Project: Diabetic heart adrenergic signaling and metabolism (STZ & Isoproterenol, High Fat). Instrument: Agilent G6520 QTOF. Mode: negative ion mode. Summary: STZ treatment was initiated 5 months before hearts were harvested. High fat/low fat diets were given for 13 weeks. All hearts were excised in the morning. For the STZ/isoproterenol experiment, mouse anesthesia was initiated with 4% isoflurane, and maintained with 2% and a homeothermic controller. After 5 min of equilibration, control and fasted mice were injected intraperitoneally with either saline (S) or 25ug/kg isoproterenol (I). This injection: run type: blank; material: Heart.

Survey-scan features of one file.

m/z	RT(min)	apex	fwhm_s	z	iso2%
701.531	5.82	1.4e3	26	-	-
687.520	5.83	4.5e3	45	-	-
857.489	5.83	2.9e3	39	-	-
177.013	5.83	2.6e3	12	-	-
790.516	5.83	2.2e3	7	-	-
965.968	5.83	1.7e3	180	-	-
797.468	5.83	1.5e3	25	-	-
147.059	5.83	1.4e3	15	-	-
130.075	5.85	3.1e3	10	-	-
134.052	5.87	4.3e3	12	-	-
116.959	5.87	2.2e3	7	-	-
638.428	5.87	2.2e3	21	-	-
176.031	5.87	1.8e3	15	-	-
688.423	5.87	1.8e3	27	1	47
166.011	5.88	1.8e3	6	-	-
865.548	5.90	4.7e3	38	-	-
688.520	5.90	2.1e3	49	-	-
280.224	5.92	1.5e3	6	-	-
214.133	5.93	2.5e3	11	-	-
122.960	5.95	6.0e3	19	-	-
240.010	5.95	2.0e3	22	1	-
258.835	5.97	4.3e3	34	-	-
130.076	5.97	2.4e3	90	-	-
154.040	5.97	1.6e3	19	-	-
429.356	5.97	1.4e3	24	-	-
670.566	5.97	1.4e3	24	-	-
256.838	5.98	4.6e3	32	-	-
162.950	5.98	2.0e3	16	-	-
684.575	6.00	1.6e3	17	-	-
238.013	6.02	4.7e3	23	-	-
128.026	6.02	3.4e3	99	-	-
307.999	6.02	2.9e3	17	-	-
317.954	6.02	1.7e3	18	-	-
163.031	6.02	1.6e3	27	-	-
423.913	6.02	1.5e3	13	-	-
198.881	6.03	4.8e3	37	-	-
259.995	6.03	3.9e3	22	-	-
365.956	6.03	2.5e3	19	-	-
196.049	6.03	2.4e3	48	-	-
172.005	6.03	2.3e3	27	-	-
233.987	6.03	1.8e3	21	-	-
538.667	6.03	1.4e3	10	-	-
262.057	6.05	4.3e3	80	-	-
468.762	6.05	3.7e3	28	-	-
362.800	6.05	3.4e3	28	-	-
298.827	6.05	2.2e3	29	-	-
182.913	6.05	1.9e3	31	-	-
698.447	6.05	1.7e3	41	1	-
440.843	6.05	1.6e3	47	-	-
145.052	6.05	1.6e3	12	-	-
347.988	6.05	1.5e3	11	-	-
472.744	6.05	1.4e3	18	-	-
180.917	6.07	5.4e3	32	-	-
228.920	6.07	5.4e3	25	-	-
248.883	6.07	3.7e3	33	-	-
410.804	6.08	5.2e3	28	-	-
238.873	6.08	5.0e3	32	-	-
306.840	6.08	4.5e3	29	-	-
344.834	6.08	4.2e3	27	-	-
284.038	6.08	3.6e3	73	-	-
334.882	6.08	3.0e3	25	-	-
354.844	6.08	2.5e3	18	-	-
288.875	6.08	2.4e3	26	-	-
299.979	6.08	2.0e3	8	-	-
394.837	6.08	1.7e3	20	-	-
846.597	6.08	1.4e3	28	-	-
294.890	6.10	5.8e3	41	-	-
412.801	6.10	3.4e3	28	-	-
346.832	6.10	2.7e3	28	-	-
452.794	6.10	2.3e3	28	-	-
738.632	6.10	1.8e3	20	-	-
458.809	6.12	3.9e3	34	-	-
392.839	6.12	3.7e3	31	-	-
516.767	6.12	3.6e3	30	-	-
568.707	6.12	2.5e3	18	-	-
462.745	6.12	2.4e3	29	-	-
198.955	6.12	2.1e3	16	-	-
566.731	6.12	2.0e3	16	-	-
260.833	6.12	1.5e3	30	-	-
414.742	6.12	1.4e3	20	-	-
528.715	6.13	2.9e3	26	-	-
402.791	6.13	2.7e3	27	-	-
844.572	6.13	2.1e3	8	-	-
584.680	6.13	1.6e3	10	-	-
470.758	6.15	3.4e3	27	-	-
508.753	6.15	2.6e3	27	-	-
296.830	6.15	2.2e3	29	-	-
634.672	6.15	2.1e3	13	-	-
674.669	6.15	1.9e3	24	-	-
152.929	6.15	1.5e3	35	-	-
400.851	6.17	4.1e3	57	-	-
240.870	6.17	3.6e3	31	-	-
526.719	6.17	2.6e3	26	-	-
632.683	6.17	2.1e3	25	-	-
740.631	6.17	1.9e3	24	-	-
644.629	6.17	1.5e3	19	-	-
299.971	6.17	1.4e3	14	-	-
522.702	6.17	1.4e3	24	-	-
450.796	6.18	3.3e3	32	-	-
200.878	6.18	3.3e3	37	-	-
576.719	6.18	3.1e3	26	-	-
556.757	6.18	2.8e3	29	-	-
404.789	6.18	2.6e3	28	-	-
564.770	6.18	2.5e3	35	-	-
422.755	6.18	2.4e3	30	-	-
420.758	6.18	2.1e3	28	-	-
720.674	6.18	1.7e3	22	-	-
546.800	6.18	1.7e3	10	-	-
478.713	6.18	1.5e3	24	-	-
574.724	6.20	2.9e3	27	-	-
622.731	6.20	2.2e3	15	-	-
316.793	6.20	2.1e3	33	-	-
480.712	6.20	2.1e3	26	-	-
584.675	6.20	1.8e3	9	-	-
790.580	6.20	1.7e3	9	-	-
728.683	6.20	1.7e3	15	-	-
538.671	6.20	1.6e3	19	-	-
710.716	6.20	1.6e3	5	-	-
664.718	6.20	1.5e3	22	-	-
838.588	6.20	1.5e3	12	-	-
364.796	6.22	3.3e3	27	-	-
586.673	6.22	2.7e3	23	-	-
604.759	6.22	2.0e3	26	-	-
684.600	6.22	2.0e3	9	-	-
558.755	6.22	1.8e3	30	-	-
742.608	6.22	1.7e3	17	-	-
636.669	6.22	1.6e3	22	-	-
626.675	6.22	1.6e3	21	-	-
510.751	6.23	2.5e3	27	-	-
520.709	6.23	2.0e3	17	-	-
730.667	6.23	1.9e3	17	-	-
636.661	6.23	1.9e3	10	-	-
842.538	6.23	1.8e3	8	-	-
588.668	6.23	1.8e3	18	-	-
238.953	6.23	1.4e3	38	-	-
884.558	6.23	1.4e3	13	-	-
518.758	6.25	2.5e3	19	-	-
386.844	6.25	2.3e3	27	-	-
682.674	6.25	2.2e3	28	-	-
616.712	6.25	2.2e3	30	-	-
624.710	6.25	1.9e3	15	-	-
732.634	6.25	1.8e3	16	-	-
314.795	6.25	1.6e3	31	-	-
858.547	6.25	1.6e3	11	-	-
296.908	6.25	1.5e3	7	-	-
836.614	6.25	1.5e3	15	-	-
530.708	6.25	1.4e3	24	-	-
946.535	6.25	1.4e3	12	-	-
646.622	6.25	1.4e3	22	-	-
634.679	6.27	2.4e3	20	-	-
680.689	6.27	2.2e3	17	-	-
692.637	6.27	1.8e3	21	-	-
798.591	6.27	1.6e3	17	-	-
388.841	6.27	1.6e3	29	-	-
690.638	6.27	1.6e3	18	-	-
848.575	6.27	1.5e3	23	-	-
670.576	6.27	1.4e3	16	-	-
96.916	6.27	1.4e3	24	-	-
844.582	6.28	2.2e3	15	-	-
320.874	6.28	2.1e3	30	-	-
750.595	6.28	1.6e3	19	-	-
670.727	6.28	1.5e3	19	-	-
444.801	6.28	1.5e3	13	-	-
262.917	6.30	5.8e3	39	-	-
280.882	6.30	3.9e3	25	-	-
264.915	6.30	2.3e3	36	-	-
662.722	6.30	2.2e3	25	-	-
722.670	6.30	1.8e3	22	-	-
296.912	6.30	1.8e3	15	-	-
856.557	6.30	1.7e3	20	-	-
790.593	6.30	1.5e3	9	-	-
570.706	6.30	1.5e3	18	-	-
185.032	6.30	1.5e3	11	-	-
962.518	6.30	1.3e3	15	-	-
498.800	6.32	2.2e3	36	-	-
656.550	6.32	1.7e3	11	-	-
818.566	6.32	1.5e3	9	-	-
906.551	6.32	1.4e3	13	-	-
298.911	6.32	1.4e3	9	-	-
850.565	6.32	1.4e3	16	-	-
412.884	6.33	2.2e3	34	-	-
846.594	6.33	2.1e3	18	-	-
574.798	6.33	1.8e3	10	-	-
798.604	6.33	1.6e3	7	-	-
404.869	6.33	1.6e3	27	-	-
854.557	6.33	1.5e3	16	-	-
328.887	6.35	5.0e3	41	-	-
282.879	6.35	2.6e3	26	-	-
402.871	6.35	2.3e3	30	-	-
492.803	6.35	2.2e3	26	-	-
470.837	6.35	1.8e3	24	-	-
925.559	6.35	1.7e3	32	1	-
322.872	6.35	1.6e3	20	-	-
494.807	6.35	1.3e3	8	-	-
346.914	6.37	2.4e3	35	-	-
508.828	6.37	1.9e3	11	-	-
446.878	6.37	1.7e3	12	-	-
364.878	6.38	2.1e3	29	-	-
540.807	6.38	2.0e3	20	-	-
426.835	6.38	1.6e3	31	-	-
710.724	6.38	1.6e3	9	-	-
315.986	6.38	1.6e3	24	-	-
460.910	6.38	1.5e3	24	-	-
378.914	6.38	1.4e3	22	-	-
410.886	6.40	5.2e3	31	-	-
362.881	6.40	3.4e3	26	-	-
468.841	6.40	2.9e3	25	-	-
368.879	6.40	2.7e3	37	-	-
444.882	6.40	2.7e3	26	-	-
330.885	6.40	2.1e3	31	-	-
886.586	6.40	1.4e3	6	-	-
415.950	6.40	1.4e3	37	-	-
434.847	6.42	2.8e3	38	-	-
484.873	6.42	2.6e3	35	-	-
333.953	6.42	1.5e3	35	-	-
542.812	6.42	1.4e3	6	-	-
474.841	6.43	1.9e3	10	-	-
556.836	6.43	1.8e3	18	-	-
486.870	6.43	1.6e3	23	-	-
740.506	6.43	1.4e3	13	-	-
510.828	6.43	1.4e3	14	-	-
843.548	6.45	3.5e3	55	-	-
147.987	6.45	3.4e3	35	-	-
428.914	6.45	2.1e3	44	-	-
550.841	6.45	2.1e3	11	-	-
566.875	6.45	1.9e3	24	-	-
612.778	6.47	2.5e3	25	-	-
444.114	6.47	1.6e3	19	-	-
528.880	6.47	1.5e3	16	-	-
452.875	6.47	1.4e3	19	-	-
344.918	6.48	5.8e3	50	-	-
426.919	6.48	5.5e3	49	-	-
635.186	6.48	2.2e3	156	1	58
526.881	6.48	2.1e3	22	-	-
518.843	6.48	1.5e3	19	-	-
492.887	6.50	5.3e3	27	-	-
683.556	6.50	3.1e3	5	-	-
376.891	6.50	2.9e3	86	-	-
198.961	6.50	2.6e3	59	-	-
506.813	6.50	2.6e3	48	-	-
632.833	6.50	2.0e3	8	-	-
866.574	6.50	1.5e3	11	-	-
450.877	6.51	3.1e3	31	-	-
510.915	6.51	2.3e3	18	-	-
546.807	6.51	1.7e3	22	-	-
516.843	6.53	3.4e3	29	-	-
670.565	6.53	3.1e3	120	1	49
494.887	6.53	2.4e3	44	-	-
377.069	6.53	1.8e3	11	-	-
404.953	6.53	1.6e3	32	-	-
833.489	6.53	1.5e3	12	-	-
764.531	6.53	1.5e3	18	-	-
816.507	6.55	4.4e3	27	1	50
310.921	6.55	3.9e3	84	-	-
810.828	6.55	2.4e3	7	-	-
682.843	6.55	1.7e3	15	-	-
940.737	6.55	1.4e3	6	-	-
443.113	6.56	4.7e3	33	-	-
217.020	6.56	3.4e3	26	-	-
683.547	6.56	3.0e3	19	-	-
552.909	6.56	2.2e3	7	-	-
139.977	6.56	1.8e3	34	-	-
916.763	6.56	1.5e3	6	-	-
545.949	6.58	2.1e3	19	-	-
600.845	6.58	1.4e3	10	-	-
176.975	6.60	4.3e3	166	-	-
792.793	6.60	1.9e3	5	-	-
557.923	6.60	1.6e3	14	-	-
634.879	6.60	1.5e3	7	-	-
566.956	6.60	1.4e3	31	-	-
392.921	6.61	5.5e3	87	-	-
458.891	6.61	4.3e3	87	-	-
744.870	6.61	4.1e3	8	-	-
479.987	6.61	2.7e3	42	-	-
709.918	6.61	2.6e3	8	-	-
315.987	6.61	2.3e3	36	-	-
588.814	6.61	2.3e3	55	-	-
599.919	6.61	1.8e3	10	-	-
776.782	6.61	1.5e3	14	-	-
684.568	6.63	4.0e3	128	-	-
247.973	6.63	3.1e3	110	-	-
498.882	6.63	2.9e3	72	-	-
670.811	6.63	2.5e3	17	-	-
416.882	6.63	2.0e3	79	-	-
692.866	6.63	1.7e3	5	-	-
678.850	6.63	1.7e3	7	-	-
780.838	6.63	1.5e3	5	-	-
604.837	6.65	2.7e3	20	-	-
710.823	6.65	2.0e3	10	-	-
616.868	6.65	1.8e3	7	-	-
435.934	6.65	1.8e3	69	-	-
860.829	6.65	1.7e3	7	-	-
740.859	6.65	1.6e3	6	-	-
518.943	6.65	1.5e3	45	-	-
827.862	6.65	1.4e3	8	-	-
746.826	6.65	1.4e3	8	-	-
858.736	6.65	1.4e3	8	-	-
735.513	6.66	1.9e3	15	-	-
722.851	6.66	1.8e3	6	-	-
522.843	6.66	1.7e3	37	-	-
122.960	6.66	1.4e3	13	-	-
760.839	6.66	1.4e3	11	-	-
88.035	6.68	5.3e3	42	-	-
564.852	6.68	4.3e3	72	-	-
198.064	6.68	2.2e3	69	-	-
585.943	6.68	1.8e3	41	-	-
569.904	6.68	1.6e3	7	-	-
988.705	6.68	1.5e3	15	-	-
842.828	6.68	1.5e3	8	-	-
648.865	6.70	1.8e3	10	-	-
596.858	6.70	1.6e3	12	-	-
610.890	6.70	1.5e3	10	-	-
774.847	6.70	1.5e3	9	-	-
675.868	6.70	1.4e3	12	-	-
439.996	6.71	4.5e3	44	-	-
738.929	6.71	3.9e3	6	-	-
275.996	6.71	3.5e3	57	-	-
752.815	6.71	2.8e3	57	-	-
397.986	6.71	2.5e3	47	-	-
950.833	6.71	2.2e3	7	-	-
210.026	6.71	2.0e3	63	-	-
1014.802	6.71	1.7e3	9	-	-
616.877	6.71	1.7e3	6	-	-
612.784	6.71	1.6e3	10	-	-
902.845	6.71	1.6e3	10	-	-
816.786	6.71	1.6e3	8	-	-
836.817	6.71	1.5e3	8	-	-
959.943	6.71	1.4e3	157	-	-
952.778	6.71	1.4e3	8	-	-
199.058	6.73	2.9e3	32	-	-
651.891	6.73	2.1e3	8	-	-
628.825	6.73	1.7e3	7	-	-
381.959	6.73	1.6e3	51	-	-
840.773	6.73	1.5e3	9	-	-
839.839	6.73	1.5e3	10	-	-
941.774	6.73	1.4e3	9	-	-
909.832	6.73	1.3e3	8	-	-
416.035	6.75	3.3e3	42	-	-
561.985	6.75	3.2e3	47	-	-
682.933	6.75	1.4e3	7	-	-
880.822	6.75	1.4e3	12	-	-
788.836	6.75	1.3e3	6	-	-
521.995	6.76	3.3e3	39	-	-
482.853	6.76	2.5e3	76	-	-
926.869	6.76	2.3e3	5	-	-
639.906	6.76	2.2e3	11	-	-
463.957	6.76	2.0e3	38	-	-
858.776	6.76	1.6e3	19	-	-
922.547	6.78	2.7e3	40	-	-
736.501	6.78	1.9e3	18	-	-
133.043	6.78	1.6e3	16	-	-
933.811	6.78	1.4e3	9	-	-
1104.723	6.78	1.4e3	7	-	-
828.829	6.78	1.4e3	10	-	-
1004.557	6.78	1.4e3	12	-	-
357.995	6.80	4.6e3	47	-	-
670.819	6.80	2.5e3	59	-	-
974.813	6.80	2.5e3	11	-	-
615.947	6.80	2.4e3	13	-	-
498.035	6.80	2.2e3	39	-	-
1056.799	6.80	2.0e3	6	-	-
658.882	6.80	1.8e3	15	-	-
448.039	6.80	1.7e3	44	-	-
882.752	6.80	1.7e3	8	-	-
816.809	6.80	1.5e3	7	-	-
691.913	6.80	1.5e3	28	-	-
334.034	6.81	3.1e3	40	-	-
456.026	6.81	2.7e3	42	-	-
545.955	6.81	2.5e3	30	-	-
792.819	6.81	2.3e3	37	-	-
667.937	6.81	2.3e3	27	-	-
754.878	6.81	2.1e3	17	-	-
538.021	6.81	1.8e3	16	-	-
766.508	6.81	1.7e3	50	-	-
569.912	6.81	1.6e3	16	-	-
945.818	6.81	1.4e3	8	-	-
646.851	6.83	4.7e3	77	-	-
164.969	6.83	3.5e3	145	-	-
366.038	6.83	2.2e3	58	-	-
822.855	6.83	1.5e3	9	-	-
1039.754	6.83	1.4e3	10	-	-
374.026	6.85	3.7e3	44	-	-
643.982	6.85	2.6e3	32	-	-
815.888	6.85	1.9e3	8	-	-
685.971	6.85	1.9e3	15	-	-
798.870	6.85	1.9e3	10	-	-
252.034	6.85	1.8e3	39	-	-
787.571	6.85	1.7e3	48	-	-
791.911	6.85	1.7e3	14	-	-
667.932	6.85	1.6e3	22	-	-
292.026	6.85	1.5e3	5	-	-
248.972	6.85	1.5e3	51	-	-
690.902	6.85	1.5e3	12	-	-
700.892	6.85	1.3e3	6	-	-
428.003	6.86	3.7e3	119	-	-
898.788	6.86	1.7e3	9	-	-
811.839	6.86	1.5e3	16	-	-
636.000	6.86	1.5e3	10	-	-
789.859	6.86	1.4e3	7	-	-
942.834	6.86	1.4e3	12	-	-
